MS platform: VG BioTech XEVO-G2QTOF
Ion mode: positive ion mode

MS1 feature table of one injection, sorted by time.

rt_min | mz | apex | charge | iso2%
9.79 | 111.523 | 4.7e2 | - | -
9.79 | 182.962 | 2.0e2 | - | -
9.79 | 169.083 | 1.3e2 | - | -
9.80 | 165.981 | 1.3e2 | - | -
9.80 | 190.959 | 1.6e2 | - | -
9.80 | 223.986 | 2.7e2 | - | -
9.80 | 297.240 | 1.3e2 | - | -
9.81 | 454.285 | 4.0e2 | - | -
9.81 | 156.992 | 2.8e2 | - | -
9.81 | 281.247 | 2.3e2 | - | -
9.81 | 101.069 | 1.6e2 | - | -
9.81 | 140.998 | 1.6e2 | - | -
9.82 | 255.232 | 3.7e2 | - | -
9.82 | 163.042 | 2.1e2 | - | -
9.82 | 148.060 | 2.7e2 | - | -
9.82 | 255.228 | 2.1e2 | - | -
9.82 | 227.201 | 1.8e2 | - | -
9.82 | 109.523 | 1.7e2 | - | -
9.84 | 169.091 | 1.6e2 | - | -
9.84 | 131.536 | 1.5e2 | - | -
9.84 | 142.121 | 1.5e2 | - | -
9.86 | 279.233 | 2.2e2 | - | -
9.86 | 283.267 | 1.5e2 | - | -
9.87 | 147.933 | 1.4e2 | - | -
9.87 | 151.036 | 1.3e2 | - | -
9.87 | 153.129 | 2.0e2 | - | -
9.87 | 188.956 | 1.9e2 | - | -
9.87 | 110.022 | 1.8e2 | - | -
9.87 | 335.203 | 1.3e2 | - | -
9.88 | 169.085 | 2.3e2 | - | -
9.88 | 140.994 | 2.4e2 | - | -
9.88 | 522.347 | 2.1e2 | - | -
9.88 | 283.262 | 1.6e2 | - | -
9.88 | 99.512 | 1.3e2 | - | -
9.89 | 497.335 | 3.7e2 | - | -
9.89 | 131.532 | 2.6e2 | - | -
9.89 | 279.237 | 2.0e2 | - | -
9.89 | 106.087 | 1.4e2 | - | -
9.90 | 149.928 | 2.2e2 | - | -
9.90 | 130.050 | 2.1e2 | - | -
9.90 | 139.994 | 1.8e2 | - | -
9.90 | 142.990 | 1.6e2 | - | -
9.90 | 381.076 | 1.4e2 | - | -
9.90 | 132.529 | 1.3e2 | - | -
9.91 | 147.932 | 2.0e2 | - | -
9.91 | 522.360 | 3.0e2 | - | -
9.91 | 297.240 | 2.1e2 | - | -
9.92 | 176.093 | 1.8e2 | - | -
9.92 | 149.933 | 1.4e2 | - | -
9.92 | 141.984 | 2.8e2 | - | -
9.92 | 279.228 | 2.7e2 | - | -
9.92 | 101.071 | 1.3e2 | - | -
9.92 | 91.505 | 2.6e2 | - | -
9.92 | 143.956 | 1.4e2 | - | -
9.93 | 186.990 | 1.5e2 | - | -
9.93 | 163.037 | 2.6e2 | - | -
9.93 | 131.535 | 2.4e2 | - | -
9.94 | 169.085 | 2.2e2 | - | -
9.94 | 178.989 | 1.6e2 | - | -
9.94 | 522.291 | 1.4e2 | - | -
9.94 | 281.249 | 2.8e2 | - | -
9.94 | 109.521 | 1.3e2 | - | -
9.95 | 158.964 | 1.7e2 | - | -
9.95 | 286.908 | 1.4e2 | - | -
9.96 | 223.990 | 2.4e2 | - | -
9.96 | 188.960 | 2.4e2 | - | -
9.96 | 148.063 | 1.9e2 | - | -
9.96 | 149.929 | 1.6e2 | - | -
9.97 | 140.991 | 2.2e2 | - | -
9.97 | 94.044 | 2.2e2 | - | -
9.97 | 283.264 | 1.8e2 | - | -
9.97 | 522.277 | 1.5e2 | - | -
9.97 | 381.079 | 1.4e2 | - | -
9.97 | 113.016 | 5.4e2 | - | -
9.97 | 223.986 | 3.4e2 | - | -
9.97 | 106.087 | 1.8e2 | - | -
9.97 | 354.407 | 1.4e2 | - | -
9.98 | 255.236 | 2.6e2 | - | -
9.98 | 421.266 | 2.5e2 | - | -
9.98 | 110.020 | 2.2e2 | - | -
9.98 | 102.128 | 1.4e2 | - | -
9.98 | 91.504 | 3.3e2 | - | -
9.98 | 195.992 | 1.9e2 | - | -
9.98 | 169.085 | 1.9e2 | - | -
9.99 | 142.126 | 1.3e2 | - | -
10.00 | 130.051 | 2.3e2 | - | -
10.00 | 186.988 | 1.3e2 | - | -
10.00 | 182.960 | 2.0e2 | - | -
10.00 | 153.131 | 1.6e2 | - | -
10.00 | 149.933 | 1.7e2 | - | -
10.01 | 141.983 | 3.0e2 | - | -
10.01 | 99.512 | 2.2e2 | - | -
10.03 | 139.990 | 4.8e2 | - | -
10.03 | 223.990 | 3.4e2 | - | -
10.03 | 151.037 | 1.5e2 | - | -
10.03 | 143.961 | 1.4e2 | - | -
10.04 | 112.518 | 3.6e2 | - | -
10.04 | 190.959 | 2.7e2 | - | -
10.04 | 158.962 | 1.6e2 | - | -
10.04 | 283.259 | 2.3e2 | - | -
10.04 | 281.251 | 1.9e2 | - | -
10.04 | 279.228 | 1.6e2 | - | -
10.04 | 104.107 | 1.5e2 | - | -
10.05 | 279.160 | 2.6e2 | - | -
10.05 | 284.909 | 2.5e2 | - | -
10.05 | 381.081 | 1.4e2 | - | -
10.05 | 657.219 | 2.9e2 | - | -
10.05 | 91.499 | 1.6e2 | - | -
10.05 | 102.032 | 1.3e2 | - | -
10.06 | 186.981 | 5.8e2 | - | -
10.06 | 156.992 | 2.5e2 | - | -
10.06 | 149.929 | 2.0e2 | - | -
10.06 | 354.411 | 1.9e2 | - | -
10.06 | 176.088 | 1.7e2 | - | -
10.07 | 163.037 | 2.8e2 | - | -
10.07 | 223.987 | 2.1e2 | - | -
10.07 | 165.983 | 1.3e2 | - | -
10.07 | 255.232 | 2.3e2 | - | -
10.07 | 109.521 | 2.0e2 | - | -
10.08 | 335.203 | 1.3e2 | - | -
10.08 | 113.013 | 2.2e2 | - | -
10.08 | 149.932 | 1.7e2 | - | -
10.08 | 169.091 | 1.4e2 | - | -
10.09 | 132.531 | 1.5e2 | - | -
10.09 | 169.084 | 1.4e2 | - | -
10.09 | 94.045 | 1.9e2 | - | -
10.09 | 102.129 | 1.4e2 | - | -
10.09 | 114.015 | 1.4e2 | - | -
10.10 | 195.992 | 2.1e2 | - | -
10.11 | 90.506 | 6.2e2 | - | -
10.11 | 130.047 | 1.8e2 | - | -
10.11 | 151.029 | 1.5e2 | - | -
10.11 | 160.984 | 1.4e2 | - | -
10.12 | 205.084 | 1.6e2 | - | -
10.12 | 205.091 | 1.5e2 | - | -
10.13 | 279.159 | 3.9e2 | - | -
10.13 | 140.995 | 3.2e2 | - | -
10.13 | 190.953 | 1.8e2 | - | -
10.13 | 169.091 | 1.8e2 | - | -
10.13 | 279.235 | 1.4e2 | - | -
10.13 | 171.148 | 1.3e2 | - | -
10.13 | 148.057 | 2.4e2 | - | -
10.14 | 147.929 | 2.1e2 | - | -
10.14 | 106.086 | 1.8e2 | - | -
10.14 | 186.982 | 3.9e2 | - | -
10.15 | 158.961 | 1.9e2 | - | -
10.16 | 188.958 | 2.4e2 | - | -
10.16 | 171.152 | 1.5e2 | - | -
10.16 | 113.019 | 2.8e2 | - | -
10.16 | 141.982 | 2.6e2 | - | -
10.17 | 283.266 | 3.8e2 | - | -
10.17 | 130.049 | 3.4e2 | - | -
10.18 | 182.961 | 2.5e2 | - | -
10.18 | 163.042 | 1.9e2 | - | -
10.18 | 142.122 | 1.4e2 | - | -
10.18 | 99.513 | 2.5e2 | - | -
10.18 | 91.010 | 1.4e2 | - | -
10.21 | 85.076 | 2.0e2 | - | -
10.21 | 186.976 | 1.3e2 | - | -
10.21 | 169.089 | 2.6e2 | - | -
10.22 | 186.984 | 3.2e2 | - | -
10.22 | 156.990 | 2.8e2 | - | -
10.22 | 130.048 | 2.3e2 | - | -
10.22 | 355.105 | 1.7e2 | - | -
10.22 | 142.990 | 1.5e2 | - | -
10.22 | 141.980 | 1.4e2 | - | -
10.22 | 147.928 | 2.3e2 | - | -
10.22 | 255.236 | 1.5e2 | - | -
10.22 | 169.084 | 1.4e2 | - | -
10.23 | 284.265 | 1.6e2 | - | -
10.23 | 153.127 | 1.9e2 | - | -
10.24 | 149.929 | 1.7e2 | - | -
10.24 | 188.954 | 1.4e2 | - | -
10.24 | 158.958 | 1.4e2 | - | -
10.25 | 90.502 | 3.5e2 | - | -
10.25 | 101.070 | 2.4e2 | - | -
10.25 | 190.955 | 1.7e2 | - | -
10.25 | 188.961 | 1.5e2 | - | -
10.25 | 148.060 | 3.3e2 | - | -
10.25 | 131.532 | 2.5e2 | - | -
10.25 | 281.246 | 1.5e2 | - | -
10.26 | 284.262 | 1.4e2 | - | -
10.26 | 449.099 | 1.3e2 | - | -
10.26 | 99.512 | 1.7e2 | - | -
10.26 | 151.033 | 1.5e2 | - | -
10.27 | 381.081 | 1.6e2 | - | -
10.27 | 140.995 | 2.9e2 | - | -
10.27 | 141.983 | 2.3e2 | - | -
10.27 | 130.051 | 2.5e2 | - | -
10.28 | 284.914 | 2.4e2 | - | -
10.28 | 113.016 | 4.7e2 | - | -
10.28 | 267.262 | 1.8e2 | - | -
10.29 | 182.965 | 2.0e2 | - | -
10.29 | 188.958 | 2.8e2 | - | -
10.29 | 149.022 | 1.4e2 | - | -
10.29 | 283.263 | 6.4e2 | - | -
10.29 | 147.931 | 1.5e2 | - | -
10.31 | 176.091 | 1.9e2 | - | -
10.31 | 283.255 | 2.7e2 | - | -
10.32 | 195.989 | 1.5e2 | - | -
